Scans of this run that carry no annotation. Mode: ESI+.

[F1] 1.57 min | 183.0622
97.0960 : 8; 99.0434 : 8; 109.0916 : 8; 110.1064 : 8; 113.9748 : 9; 120.9778 : 13; 125.0238 : 9; 141.9565 : 6; 142.0179 : 13; 153.0273 : 7; 156.1007 : 7; 158.0525 : 11; 159.9673 : 31; 161.9739 : 8; 162.0255 : 8; 162.0440 : 6; 164.0527 : 18; 165.0621 : 5; 165.0959 : 9; 166.0889 : 8; 171.0353 : 21; 175.0088 : 8; 177.9801 : 11; 178.9831 : 10; 180.0101 : 7; 183.0609 : 100.

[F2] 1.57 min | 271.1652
85.0951 : 13; 86.0983 : 10; 94.0667 : 10; 96.0642 : 7; 100.0773 : 9; 113.0266 : 7; 115.0739 : 11; 118.0668 : 8; 126.0881 : 15; 127.0304 : 9; 133.1028 : 10; 136.0699 : 8; 139.0759 : 7; 149.0848 : 15; 158.1425 : 9; 166.0738 : 8; 169.0782 : 9; 179.0100 : 12; 183.0648 : 7; 191.0225 : 7; 192.0941 : 8; 197.0627 : 11; 198.1249 : 9; 215.0788 : 15; 247.0537 : 9; 253.1278 : 9; 260.1996 : 9; 271.1664 : 100.

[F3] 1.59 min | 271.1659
82.0621 : 7; 85.0959 : 7; 94.0656 : 11; 95.0684 : 9; 100.0129 : 8; 109.0182 : 9; 110.0573 : 7; 119.0118 : 6; 119.0479 : 8; 123.0631 : 8; 133.0587 : 8; 152.0681 : 11; 158.0942 : 7; 162.0786 : 7; 164.0570 : 10; 180.0957 : 10; 181.0340 : 10; 183.0919 : 11; 197.0799 : 12; 210.1008 : 14; 215.0779 : 11; 228.1568 : 7; 242.1988 : 14; 252.1176 : 6; 254.1580 : 7; 255.1541 : 9; 264.0126 : 8; 271.1665 : 100.

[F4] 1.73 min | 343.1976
86.0970 : 10; 87.0442 : 6; 98.0595 : 12; 135.0547 : 7; 141.0467 : 7; 150.0872 : 6; 156.1010 : 8; 157.0830 : 6; 158.0967 : 7; 178.1206 : 6; 186.0864 : 6; 197.1035 : 8; 198.1063 : 14; 201.1241 : 6; 211.0733 : 8; 212.0942 : 6; 224.1262 : 6; 225.1005 : 6; 228.9926 : 7; 243.1405 : 6; 264.0144 : 6; 300.0801 : 6; 302.6793 : 8; 326.0931 : 9; 341.1333 : 7; 341.1788 : 11; 341.2137 : 16; 343.1964 : 100.

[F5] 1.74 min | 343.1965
98.0606 : 4; 110.0796 : 2; 130.0883 : 3; 139.0870 : 2; 169.0271 : 2; 169.0437 : 2; 172.1279 : 2; 176.0588 : 2; 179.0910 : 2; 180.0798 : 3; 185.1415 : 2; 197.1002 : 3; 199.1759 : 5; 200.1401 : 2; 207.1103 : 2; 207.1234 : 2; 211.0956 : 2; 227.1724 : 9; 228.1826 : 2; 242.8083 : 2; 267.1059 : 2; 275.9908 : 2; 322.1887 : 2; 325.1958 : 2; 328.2290 : 3; 341.1875 : 8; 341.2037 : 11; 343.1968 : 100.

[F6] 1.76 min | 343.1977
86.0988 : 12; 88.0749 : 6; 98.0598 : 6; 112.0711 : 6; 120.0628 : 8; 126.0522 : 7; 144.0818 : 9; 145.1014 : 7; 146.0916 : 9; 162.0907 : 7; 173.0448 : 6; 192.0558 : 10; 197.0802 : 8; 197.1161 : 7; 201.1250 : 7; 203.1232 : 6; 234.1563 : 7; 242.0418 : 7; 261.1346 : 7; 266.1020 : 6; 278.0908 : 7; 299.1577 : 6; 300.1974 : 7; 307.1006 : 7; 317.1320 : 7; 324.1694 : 8; 341.1772 : 18; 343.1991 : 100.

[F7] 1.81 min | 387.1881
80.0475 : 8; 86.0938 : 6; 106.0494 : 7; 107.0550 : 6; 110.0716 : 8; 118.0890 : 7; 120.0806 : 6; 124.0510 : 6; 130.0637 : 8; 145.0900 : 8; 151.0360 : 6; 153.0406 : 6; 156.0757 : 9; 161.0663 : 6; 161.0916 : 7; 168.0752 : 7; 170.0584 : 6; 193.0657 : 8; 197.0994 : 6; 200.0774 : 7; 234.1184 : 8; 288.0515 : 9; 294.0774 : 6; 297.1592 : 16; 339.1707 : 7; 347.1583 : 8; 385.1971 : 17; 387.1879 : 100.

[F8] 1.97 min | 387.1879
84.0823 : 18; 124.0765 : 24; 126.0576 : 14; 132.0701 : 12; 137.0591 : 14; 146.0906 : 29; 160.0519 : 16; 166.0354 : 13; 166.0983 : 14; 180.1050 : 13; 193.0876 : 14; 195.0702 : 11; 199.1140 : 11; 206.1059 : 14; 211.1225 : 20; 232.0642 : 13; 239.1200 : 11; 242.0369 : 13; 259.1287 : 17; 261.1306 : 13; 297.1285 : 13; 298.1619 : 18; 327.1993 : 14; 331.0019 : 11; 380.6898 : 12; 385.1439 : 11; 385.1808 : 25; 387.1866 : 100.

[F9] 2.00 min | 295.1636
84.0792 : 10; 96.1257 : 11; 97.1009 : 7; 117.0411 : 9; 120.0811 : 7; 121.0693 : 10; 124.0702 : 13; 128.0701 : 14; 133.0697 : 12; 149.1328 : 10; 151.1467 : 10; 154.0977 : 11; 161.0701 : 10; 165.0543 : 8; 170.0048 : 12; 178.0756 : 10; 185.1196 : 8; 195.1182 : 14; 206.1025 : 10; 218.1993 : 7; 219.0661 : 9; 245.1335 : 7; 249.1160 : 9; 254.1025 : 10; 261.1296 : 13; 263.2370 : 8; 293.1957 : 17; 295.1618 : 100.

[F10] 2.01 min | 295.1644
81.0373 : 7; 95.0906 : 7; 101.0558 : 6; 103.0377 : 7; 107.0848 : 7; 109.0877 : 8; 112.1006 : 7; 119.0731 : 6; 121.0310 : 8; 133.0794 : 24; 149.0527 : 7; 156.0755 : 6; 163.0721 : 7; 164.0429 : 8; 165.0524 : 6; 166.0954 : 10; 178.0700 : 6; 178.1089 : 6; 181.1022 : 7; 195.1145 : 22; 202.0621 : 6; 204.0750 : 7; 212.0332 : 7; 228.0924 : 7; 238.0254 : 9; 265.1072 : 8; 293.1676 : 10; 295.1667 : 100.

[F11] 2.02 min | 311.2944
83.0833 : 33; 84.0891 : 44; 109.1183 : 26; 112.0741 : 31; 117.0681 : 26; 121.0681 : 24; 123.1061 : 28; 128.0309 : 25; 129.0277 : 36; 135.1152 : 27; 151.0387 : 53; 158.0843 : 41; 168.0498 : 33; 173.0520 : 39; 181.0531 : 56; 196.0941 : 24; 197.1287 : 24; 198.0640 : 36; 202.0481 : 33; 203.0572 : 36; 205.0622 : 59; 225.0750 : 100; 231.0623 : 33; 248.2383 : 30; 275.0948 : 64; 280.1236 : 58; 309.1563 : 79; 309.6689 : 33.

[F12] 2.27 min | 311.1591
83.0448 : 3; 84.0814 : 6; 86.0970 : 3; 101.0585 : 6; 111.0581 : 5; 111.0905 : 8; 129.1035 : 6; 134.0610 : 3; 139.0413 : 3; 149.0701 : 13; 149.1329 : 3; 167.0754 : 3; 175.0868 : 10; 189.0777 : 3; 193.0986 : 13; 193.1308 : 3; 197.1138 : 3; 211.1093 : 28; 212.1136 : 4; 222.1281 : 3; 260.0677 : 3; 264.0337 : 3; 293.1480 : 6; 294.1001 : 4; 294.1548 : 3; 309.1372 : 5; 309.1765 : 8; 311.1584 : 100.

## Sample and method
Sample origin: Homo sapiens
Instrument: maXis
Study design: Fecal samples from a twin cohort were analysed by untargeted LC-MS to find non-invasive biomarkers of disease severity in non-alcoholic fatty liver disease. Healthy participants are compared with people with liver cirrhosis.
Method: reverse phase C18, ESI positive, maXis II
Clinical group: liver cirrhosis
Extract: methanol-water (1:1)
Material: feces
Study: twin study
Tags: fecal, NAFLD, twins
